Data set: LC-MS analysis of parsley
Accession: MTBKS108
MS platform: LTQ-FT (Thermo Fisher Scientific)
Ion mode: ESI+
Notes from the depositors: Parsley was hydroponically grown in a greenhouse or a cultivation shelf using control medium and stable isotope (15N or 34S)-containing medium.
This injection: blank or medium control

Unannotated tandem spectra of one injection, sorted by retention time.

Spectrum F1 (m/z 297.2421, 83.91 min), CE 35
> 239.2334	12
> 251.2703	6
> 261.2015	13
> 279.2505	100
> 281.1456	11

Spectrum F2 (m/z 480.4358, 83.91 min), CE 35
> 175.2160	10
> 191.2269	9
> 193.0990	13
> 243.0914	9
> 265.0601	12
> 300.2125	8
> 320.3308	19
> 336.3312	12
> 340.8861	12
> 345.0524	9
> 348.1482	24
> 363.1441	12
> 366.2984	16
> 380.2016	16
> 381.1206	8
> 382.2310	11
> 392.1440	17
> 418.9139	23
> 420.3814	51
> 421.2792	16
> 431.3451	9
> 435.0667	23
> 436.2980	12
> 437.3745	12
> 438.9480	24
> 448.4458	19
> 462.3569	100
> 463.1953	15

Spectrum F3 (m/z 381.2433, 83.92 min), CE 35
> 253.2145	6
> 292.9989	4
> 321.2185	8
> 323.2189	6
> 335.0407	8
> 363.2958	100

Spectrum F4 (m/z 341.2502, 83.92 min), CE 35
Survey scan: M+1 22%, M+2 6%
> 324.2005	100
> 325.2327	5

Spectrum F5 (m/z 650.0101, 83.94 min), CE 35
> 237.1956	50
> 261.8556	46
> 297.2496	34
> 313.0977	39
> 319.0084	42
> 327.1465	55
> 330.2271	35
> 371.1955	45
> 435.4523	52
> 457.0510	70
> 475.0640	36
> 477.2932	31
> 491.5467	47
> 494.6990	39
> 517.2910	33
> 519.3858	72
> 559.4033	34
> 560.1429	46
> 562.4372	50
> 565.2626	31
> 578.6008	43
> 591.5693	68
> 593.6143	79
> 603.3422	34
> 605.3786	100
> 631.3015	68
> 632.2036	87
> 632.8307	96

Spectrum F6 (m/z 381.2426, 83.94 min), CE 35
> 321.1250	6
> 323.2451	6
> 363.2357	100

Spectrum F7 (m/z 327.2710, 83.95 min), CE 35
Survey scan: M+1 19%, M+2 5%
> 214.1513	4
> 228.0861	4
> 250.2600	4
> 310.1930	100
> 311.1293	5

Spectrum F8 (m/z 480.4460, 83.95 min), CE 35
> 169.0257	27
> 189.1530	8
> 222.9379	9
> 280.0126	10
> 290.8777	9
> 305.1090	7
> 314.2861	10
> 340.2583	12
> 382.0230	10
> 389.9896	12
> 391.3328	13
> 399.6949	14
> 406.4504	7
> 408.2903	15
> 417.0171	41
> 418.8903	21
> 420.4041	45
> 422.2450	44
> 423.2521	21
> 434.2876	22
> 439.2587	23
> 444.3770	29
> 445.3010	9
> 449.3083	31
> 462.1898	84
> 463.3827	100
> 470.9759	31
> 472.2326	10

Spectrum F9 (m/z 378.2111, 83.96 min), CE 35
> 109.0264	6
> 120.8899	5
> 221.1996	6
> 225.2748	7
> 228.8260	4
> 236.7703	7
> 264.2747	11
> 278.2718	5
> 307.0847	4
> 315.1098	22
> 320.2540	18
> 332.2609	9
> 333.2737	8
> 342.9464	5
> 360.3505	100
> 361.1872	25
> 369.2664	5

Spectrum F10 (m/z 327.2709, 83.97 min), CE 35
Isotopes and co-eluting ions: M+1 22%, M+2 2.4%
> 228.0407	5
> 250.2189	6
> 292.3472	4
> 310.1840	100
> 311.1164	8

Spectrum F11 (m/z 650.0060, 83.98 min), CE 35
> 184.1052	18
> 226.0678	15
> 269.1641	34
> 290.2914	15
> 338.4108	22
> 343.1296	22
> 352.2850	17
> 360.3836	18
> 370.2739	20
> 388.1913	23
> 391.1385	45
> 395.3486	29
> 411.3651	17
> 419.3635	39
> 443.2307	27
> 468.4220	17
> 492.3964	21
> 519.3915	21
> 561.4561	18
> 574.6695	20
> 589.5772	35
> 591.3173	35
> 596.5834	24
> 608.1392	17
> 613.1936	27
> 617.1175	23
> 631.4709	100
> 632.5980	49

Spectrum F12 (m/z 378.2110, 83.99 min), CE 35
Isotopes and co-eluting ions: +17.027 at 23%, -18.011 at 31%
> 122.8471	6
> 144.9145	10
> 153.1745	5
> 191.1474	6
> 205.9147	12
> 228.1801	9
> 248.1867	7
> 264.7550	7
> 270.8316	17
> 283.1461	6
> 296.0102	5
> 297.0611	15
> 307.3078	5
> 314.1495	5
> 319.2791	16
> 321.3522	8
> 327.2567	8
> 332.2509	15
> 361.3597	100
> 367.7433	13

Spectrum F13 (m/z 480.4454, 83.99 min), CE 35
> 160.8874	8
> 177.0415	11
> 201.1827	7
> 236.1949	9
> 237.2840	11
> 251.1958	6
> 265.9996	8
> 319.1765	8
> 377.2921	15
> 386.1398	11
> 390.4243	24
> 399.3474	6
> 403.4947	6
> 407.0295	7
> 412.8685	12
> 416.6637	13
> 418.2888	10
> 420.2562	15
> 421.3651	10
> 423.2919	37
> 424.7147	12
> 432.1161	8
> 434.1236	10
> 436.5144	15
> 444.1896	11
> 445.1120	7
> 462.4644	100
> 463.3735	38

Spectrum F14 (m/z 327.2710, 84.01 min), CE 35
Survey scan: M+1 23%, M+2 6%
> 250.2539	7
> 282.1377	4
> 310.1803	100
> 310.9946	8

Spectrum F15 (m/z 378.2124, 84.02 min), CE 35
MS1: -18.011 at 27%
> 115.1219	6
> 121.8842	7
> 123.0646	9
> 124.8608	6
> 139.0873	4
> 140.9599	6
> 161.1923	4
> 222.9268	10
> 231.9837	7
> 270.8292	11
> 300.9598	5
> 312.3632	8
> 325.0572	9
> 329.2906	6
> 332.4043	11
> 336.1683	5
> 341.2360	4
> 342.3537	7
> 343.1680	11
> 359.1219	11
> 360.2080	83
> 361.0159	100

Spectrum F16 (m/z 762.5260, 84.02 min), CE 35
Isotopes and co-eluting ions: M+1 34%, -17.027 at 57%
> 232.1525	27
> 270.3367	67
> 289.0578	15
> 355.3311	18
> 373.0832	17
> 389.3826	14
> 423.5069	20
> 435.1301	29
> 442.9580	18
> 447.5092	19
> 476.3531	17
> 479.5103	15
> 481.2333	25
> 512.2665	20
> 516.2054	30
> 532.1525	19
> 544.4061	16
> 561.2578	34
> 576.0011	32
> 586.2889	23
> 590.1507	46
> 615.4291	28
> 628.3927	17
> 642.6563	88
> 677.7555	24
> 693.8387	45
> 744.2643	100
> 745.2568	23

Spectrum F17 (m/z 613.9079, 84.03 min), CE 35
> 221.2094	27
> 235.1807	63
> 281.2280	25
> 294.9113	39
> 296.0674	27
> 307.3686	33
> 325.3195	48
> 349.2220	30
> 409.2673	36
> 411.4027	40
> 425.3317	32
> 443.5059	25
> 455.3118	33
> 481.1193	64
> 501.9512	24
> 505.5591	26
> 511.3483	39
> 525.7912	56
> 539.1992	58
> 553.6236	100
> 557.3611	26
> 569.5631	26
> 570.8568	23
> 578.8019	77
> 581.9050	24
> 595.2698	91
> 596.6591	39
> 599.1984	42

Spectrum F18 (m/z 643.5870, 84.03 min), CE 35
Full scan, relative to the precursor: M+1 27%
> 195.0004	19
> 244.2262	19
> 255.1638	19
> 264.8785	18
> 293.2644	23
> 309.2770	21
> 327.2349	20
> 341.1578	28
> 349.3832	100
> 355.1749	23
> 365.4285	20
> 383.3230	19
> 393.1448	20
> 397.4518	41
> 399.1846	42
> 423.3378	53
> 453.0367	64
> 457.3512	36
> 466.9163	21
> 471.4489	71
> 511.3248	33
> 513.3406	35
> 515.1147	41
> 525.4466	22
> 529.5644	26
> 555.3433	74
> 569.4061	42
> 625.4894	99

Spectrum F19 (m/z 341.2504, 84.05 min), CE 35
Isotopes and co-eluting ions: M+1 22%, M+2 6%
> 323.2262	100

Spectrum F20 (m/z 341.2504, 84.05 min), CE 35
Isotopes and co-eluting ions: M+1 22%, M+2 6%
> 307.2988	7
> 325.1698	100

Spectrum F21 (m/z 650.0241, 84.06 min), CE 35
> 204.0657	8
> 239.1805	9
> 315.2729	9
> 322.8314	11
> 325.1209	12
> 345.2523	9
> 381.4586	18
> 387.1882	9
> 397.3062	11
> 406.7101	12
> 449.3564	16
> 463.3539	12
> 489.4440	16
> 494.3195	10
> 503.1854	8
> 516.9962	13
> 528.5330	17
> 536.9930	14
> 549.4515	23
> 560.3716	10
> 561.3950	22
> 586.3087	10
> 587.9467	9
> 589.5506	9
> 593.4908	35
> 603.4324	11
> 631.5057	100
> 632.8409	14

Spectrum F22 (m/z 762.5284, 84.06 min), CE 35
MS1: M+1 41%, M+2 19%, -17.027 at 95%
> 271.1895	100
> 280.9596	27
> 332.0328	65
> 336.9351	16
> 369.2610	16
> 417.4703	23
> 433.0889	23
> 436.3289	27
> 439.3721	50
> 441.1492	22
> 462.3534	18
> 490.3047	58
> 504.6862	47
> 564.5395	80
> 570.9910	22
> 587.3067	22
> 590.6871	44
> 606.9803	26
> 609.1207	22
> 612.0978	55
> 652.4092	22
> 662.2158	29
> 693.5227	20
> 704.4848	25
> 716.3373	37
> 731.3713	26
> 744.3400	44
> 749.9652	59

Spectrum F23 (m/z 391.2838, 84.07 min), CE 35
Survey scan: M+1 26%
> 113.0210	11
> 141.1766	4
> 148.8898	100
> 149.9930	50
> 154.8628	4
> 167.0758	21
> 167.9373	8
> 195.2272	7
> 197.0182	7
> 270.3223	6
> 276.2948	5
> 276.9374	6
> 279.3429	28
> 290.0462	5
> 296.6918	5
> 303.2678	6
> 316.6719	6
> 325.1813	6
> 334.7277	10
> 341.3602	6
> 361.0876	6
> 369.1098	7
> 374.3021	62
> 375.2607	12
> 382.2270	5
> 383.0042	6

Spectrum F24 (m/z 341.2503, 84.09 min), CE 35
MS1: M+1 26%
> 135.1120	4
> 247.1771	5
> 323.2105	100

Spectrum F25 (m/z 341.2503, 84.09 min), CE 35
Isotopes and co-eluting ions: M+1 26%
> 307.1920	6
> 325.1646	100

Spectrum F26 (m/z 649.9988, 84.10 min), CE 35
> 237.1638	30
> 295.3096	34
> 313.1051	23
> 328.8821	33
> 349.3228	24
> 365.2068	36
> 381.3050	24
> 387.1342	29
> 421.2774	54
> 429.4177	32
> 456.1969	35
> 494.4579	36
> 519.1763	27
> 535.4794	30
> 537.1359	23
> 547.7224	24
> 561.4191	51
> 575.3386	42
> 576.5886	28
> 588.5847	22
> 589.5060	82
> 590.4957	100
> 591.3879	33
> 593.0356	32
> 613.1622	24
> 617.1279	23
> 621.2634	38
> 631.2639	51

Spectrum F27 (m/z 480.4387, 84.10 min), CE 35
> 153.0417	10
> 175.0736	8
> 216.1609	9
> 253.3021	11
> 267.2169	11
> 293.0726	23
> 304.7273	8
> 307.1027	15
> 308.0126	12
> 309.2426	11
> 318.9642	21
> 353.3112	14
> 358.1798	15
> 364.3984	14
> 366.2887	8
> 375.3452	10
> 386.2910	8
> 393.3040	9
> 407.2722	8
> 422.0869	14
> 428.7015	8
> 431.5216	10
> 434.4137	17
> 435.2220	15
> 442.1157	11
> 449.0376	8
> 456.1051	10
> 462.3986	100

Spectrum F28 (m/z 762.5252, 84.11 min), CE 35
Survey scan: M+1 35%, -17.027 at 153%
> 383.2948	16
> 444.2215	11
> 467.3667	18
> 500.1583	24
> 510.9921	61
> 539.2434	10
> 560.4734	40
> 569.0707	11
> 576.5045	15
> 585.0410	50
> 590.0599	11
> 590.7182	26
> 603.0651	39
> 651.3783	15
> 674.9872	25
> 684.6958	24
> 691.6307	22
> 698.2513	10
> 702.3469	23
> 705.1357	100
> 708.6461	25
> 716.2272	62
> 719.8295	15
> 721.3247	16
> 726.5439	56
> 744.3087	22
> 750.4197	16

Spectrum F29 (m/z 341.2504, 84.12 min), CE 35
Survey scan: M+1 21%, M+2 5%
> 247.2463	5
> 323.2509	100

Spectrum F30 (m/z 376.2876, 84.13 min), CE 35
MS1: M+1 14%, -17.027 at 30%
> 122.9402	21
> 125.1115	6
> 134.9612	8
> 168.9659	16
> 178.9672	8
> 196.9749	6
> 205.1599	9
> 207.2376	10
> 209.2205	11
> 211.2366	7
> 213.1656	9
> 255.1752	13
> 258.8265	7
> 262.1563	25
> 267.9161	9
> 301.1964	10
> 309.2044	8
> 313.3102	12
> 316.2741	14
> 318.3030	27
> 319.1310	22
> 320.2804	36
> 323.2843	11
> 330.2695	13
> 332.3861	8
> 340.9001	100
> 344.7797	13
> 359.4115	7

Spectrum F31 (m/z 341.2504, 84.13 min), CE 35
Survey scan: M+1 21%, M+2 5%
> 307.3025	7
> 325.2018	100

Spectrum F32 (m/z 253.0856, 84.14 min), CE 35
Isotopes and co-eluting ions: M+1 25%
> 109.1321	4
> 122.9816	6
> 129.0659	16
> 137.0800	7
> 147.0261	7
> 151.0716	100
> 152.1116	5
> 159.1565	7
> 161.0982	6
> 167.1083	4
> 169.0272	5
> 179.1535	6
> 181.9216	5
> 193.0786	5
> 195.0908	10
> 197.1342	21
> 207.0367	10
> 208.1488	4
> 210.9319	12
> 211.9350	4
> 217.1571	26
> 223.7895	5
> 225.1119	29
> 234.1098	5
> 235.1924	51
> 238.0724	23

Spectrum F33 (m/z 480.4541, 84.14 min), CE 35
> 168.9043	18
> 221.0380	9
> 263.1015	7
> 267.1924	10
> 280.1217	7
> 307.2958	14
> 322.3341	11
> 334.3089	11
> 337.0796	13
> 349.3878	16
> 382.3661	13
> 396.1205	9
> 410.9111	8
> 417.2954	9
> 418.4786	19
> 419.2585	18
> 420.4266	25
> 421.4227	26
> 422.3097	9
> 423.4186	12
> 427.2572	7
> 434.7195	8
> 439.2012	7
> 444.4480	8
> 448.8000	9
> 462.2882	100
> 463.2733	36
> 470.8720	18

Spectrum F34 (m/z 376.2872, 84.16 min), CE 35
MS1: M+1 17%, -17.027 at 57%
> 151.1019	16
> 163.1313	15
> 180.1032	11
> 183.2278	10
> 187.1076	29
> 215.1993	20
> 224.0277	18
> 255.1867	24
> 256.0206	13
> 267.2160	22
> 268.8643	19
> 270.7030	22
> 278.1349	23
> 280.8331	14
> 291.2548	11
> 299.0138	43
> 309.3406	23
> 312.3563	11
> 316.1497	10
> 318.2699	13
> 325.3246	46
> 327.0477	56
> 331.7560	23
> 337.0722	11
> 340.1034	15
> 341.2441	100
> 359.3148	15
> 372.4373	19

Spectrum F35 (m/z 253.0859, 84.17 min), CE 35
> 94.9040	12
> 108.9748	5
> 122.9662	7
> 128.9406	14
> 137.1028	7
> 149.0026	4
> 151.0508	100
> 151.9814	14
> 169.0893	5
> 175.1903	5
> 177.1306	10
> 178.9499	7
> 193.2132	10
> 194.8801	10
> 197.0643	15
> 211.1954	8
> 217.0431	15
> 225.2807	9
> 235.1620	57
> 238.0551	18
> 253.0874	59

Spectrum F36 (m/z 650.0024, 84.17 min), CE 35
> 265.1112	35
> 279.8986	22
> 289.0495	26
> 295.3203	36
> 324.9787	23
> 335.1555	20
> 341.4082	29
> 361.3079	34
> 365.4165	23
> 400.4611	23
> 412.9434	26
> 436.3212	22
> 451.3071	21
> 472.8505	37
> 489.2793	21
> 492.1401	18
> 505.5850	28
> 558.8594	23
> 561.5209	36
> 573.3790	27
> 588.5551	19
> 589.4083	100
> 590.5179	35
> 591.6705	33
> 593.2930	25
> 602.3829	24
> 613.5244	54
> 631.5542	76

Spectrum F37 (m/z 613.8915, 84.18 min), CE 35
> 301.3447	32
> 313.1895	59
> 325.2237	39
> 327.1304	39
> 337.2814	33
> 363.2758	43
> 386.3640	31
> 397.3735	35
> 413.3377	45
> 422.1082	31
> 423.4488	51
> 427.4890	50
> 449.0984	50
> 483.5302	36
> 484.1960	59
> 505.5463	41
> 523.6375	35
> 539.2911	88
> 542.1663	54
> 549.0382	33
> 553.2692	75
> 560.4073	46
> 568.2889	39
> 577.2097	97
> 578.2685	100
> 583.1413	76
> 595.2529	68
> 596.2038	54

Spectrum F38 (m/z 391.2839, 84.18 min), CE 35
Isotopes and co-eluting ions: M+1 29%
> 122.9764	8
> 125.0331	10
> 149.0088	100
> 150.0031	40
> 165.1631	7
> 185.2022	8
> 191.1546	5
> 204.0371	6
> 228.0974	9
> 231.1007	6
> 259.8643	12
> 260.7536	9
> 267.1060	6
> 274.3262	5
> 276.1739	6
> 278.2840	20
> 283.1643	5
> 305.1452	7
> 308.3370	8
> 328.9145	8
> 330.8979	10
> 334.3134	6
> 341.3205	6
> 342.9053	37
> 357.0932	24
> 374.3402	75
> 375.2115	38
> 378.4267	7

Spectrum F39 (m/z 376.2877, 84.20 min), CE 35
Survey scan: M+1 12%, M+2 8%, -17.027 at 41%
> 121.1600	6
> 123.0122	13
> 141.0039	8
> 158.8358	8
> 163.1245	10
> 165.9671	5
> 168.8089	11
> 185.1079	8
> 246.2664	10
> 259.7284	19
> 287.0026	9
> 298.7839	8
> 319.0038	5
> 320.2294	13
> 327.0552	40
> 333.2068	6
> 340.2382	17
> 341.2416	42
> 345.0867	5
> 348.6543	6
> 358.4173	100
> 359.2269	28

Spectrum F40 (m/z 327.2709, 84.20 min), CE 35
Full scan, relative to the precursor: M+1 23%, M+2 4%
> 174.8357	6
> 197.0947	4
> 215.1355	4
> 251.0540	15
> 253.0111	31
> 255.0917	15
> 283.0265	5
> 293.1825	5
> 311.1701	100
> 311.8791	4

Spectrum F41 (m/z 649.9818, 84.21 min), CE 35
> 224.1794	15
> 292.9277	13
> 311.1888	24
> 369.4293	22
> 447.2580	26
> 459.2071	26
> 473.2640	15
> 479.0112	17
> 488.5295	14
> 492.4489	27
> 533.0826	16
> 535.5248	18
> 537.1616	18
> 543.7980	34
> 547.1391	15
> 549.2875	15
> 561.4338	48
> 571.2191	14
> 575.2607	19
> 587.2390	29
> 589.2344	39
> 591.1253	44
> 604.5067	24
> 613.3341	22
> 614.1013	39
> 622.2731	14
> 631.4898	100
> 632.2658	56

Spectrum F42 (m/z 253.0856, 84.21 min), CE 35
> 96.9321	4
> 124.9685	4
> 128.9610	16
> 137.0406	6
> 139.0708	4
> 146.9770	6
> 151.0289	100
> 151.9650	7
> 168.9980	5
> 177.0648	10
> 183.0520	4
> 184.9155	4
> 195.2281	21
> 197.1051	9
> 199.2377	5
> 207.2343	8
> 209.0262	8
> 211.0666	9
> 217.1821	33
> 225.0653	27
> 235.1641	73
> 238.0098	26
> 251.0410	5

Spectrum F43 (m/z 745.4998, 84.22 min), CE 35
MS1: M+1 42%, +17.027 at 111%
> 253.2176	69
> 269.1461	40
> 289.2425	52
> 375.2079	26
> 421.8295	25
> 439.0502	53
> 441.1154	50
> 456.0959	92
> 457.8543	24
> 495.2838	55
> 532.1060	37
> 536.1619	41
> 553.6198	28
> 556.8845	40
> 557.5744	54
> 573.0930	42
> 615.3269	25
> 682.3654	31
> 685.5246	25
> 687.6432	100
> 691.2805	35
> 699.4820	50
> 713.2928	33
> 716.1014	82
> 725.3852	40
> 726.7799	41
> 727.4223	77
> 728.2287	36

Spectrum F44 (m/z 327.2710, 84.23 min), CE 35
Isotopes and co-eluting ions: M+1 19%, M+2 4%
> 137.0079	7
> 176.9144	4
> 181.1708	9
> 227.1965	4
> 229.1238	4
> 250.8539	20
> 252.8982	32
> 255.1132	13
> 293.2538	6
> 297.2141	4
> 309.1075	5
> 311.1455	100

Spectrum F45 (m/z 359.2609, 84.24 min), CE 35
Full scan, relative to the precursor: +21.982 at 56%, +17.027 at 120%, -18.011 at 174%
> 251.1668	22
> 282.1378	6
> 313.1903	5
> 341.2215	100

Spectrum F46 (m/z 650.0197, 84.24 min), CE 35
> 221.0642	41
> 285.2751	18
> 317.3364	26
> 330.1671	17
> 358.3673	21
> 385.0776	31
> 408.9991	28
> 433.6824	28
> 437.3608	23
> 461.4454	69
> 463.4855	21
> 499.3389	19
> 508.0461	23
> 517.1360	25
> 519.3218	51
> 571.0045	17
> 572.4535	25
> 575.6111	19
> 589.3680	31
> 591.4476	46
> 592.3412	24
> 593.1458	33
> 604.0431	34
> 606.3178	30
> 613.4629	82
> 614.3586	93
> 631.3117	100
> 632.3944	24

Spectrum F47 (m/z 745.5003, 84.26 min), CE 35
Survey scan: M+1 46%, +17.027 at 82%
> 239.2519	18
> 265.1810	17
> 311.2209	15
> 316.3259	25
> 330.8963	22
> 350.8436	21
> 365.0937	40
> 369.2185	22
> 377.1257	27
> 391.1523	16
> 399.1805	15
> 433.0286	24
> 461.1660	18
> 475.3038	14
> 497.2413	16
> 506.0697	16
> 513.2781	16
> 523.2581	18
> 541.4302	36
> 554.7609	24
> 573.7303	40
> 605.6630	18
> 625.3557	25
> 629.9976	16
> 670.9816	23
> 685.3152	33
> 687.5013	22
> 727.2858	100

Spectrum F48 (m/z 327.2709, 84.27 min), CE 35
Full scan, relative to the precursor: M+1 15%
> 123.0761	7
> 175.0585	8
> 182.9930	5
> 239.1209	4
> 251.0106	26
> 252.8509	34
> 255.1444	15
> 301.1062	4
> 310.3315	5
> 311.2255	100

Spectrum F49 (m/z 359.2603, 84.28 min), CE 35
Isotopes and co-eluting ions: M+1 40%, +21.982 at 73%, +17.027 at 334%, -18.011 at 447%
> 225.1538	5
> 251.2437	20
> 271.0919	4
> 285.1584	4
> 341.2245	100

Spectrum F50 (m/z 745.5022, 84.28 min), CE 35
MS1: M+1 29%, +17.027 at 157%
> 225.2876	18
> 239.2729	42
> 254.8321	18
> 313.1748	29
> 381.1604	24
> 396.8030	47
> 403.3839	44
> 414.8384	20
> 423.4630	19
> 443.2766	38
> 473.0026	30
> 482.9667	17
> 495.5248	33
> 510.1732	20
> 525.1876	27
> 555.2991	73
> 563.2444	37
> 573.4286	62
> 575.6314	22
> 583.2993	29
> 597.5585	31
> 617.1655	18
> 619.0367	27
> 685.0928	28
> 724.4781	32
> 725.1057	21
> 726.7490	24
> 727.5090	100

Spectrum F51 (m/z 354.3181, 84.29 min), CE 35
> 295.1435	7
> 313.2706	100
> 331.2219	32
> 336.2701	92
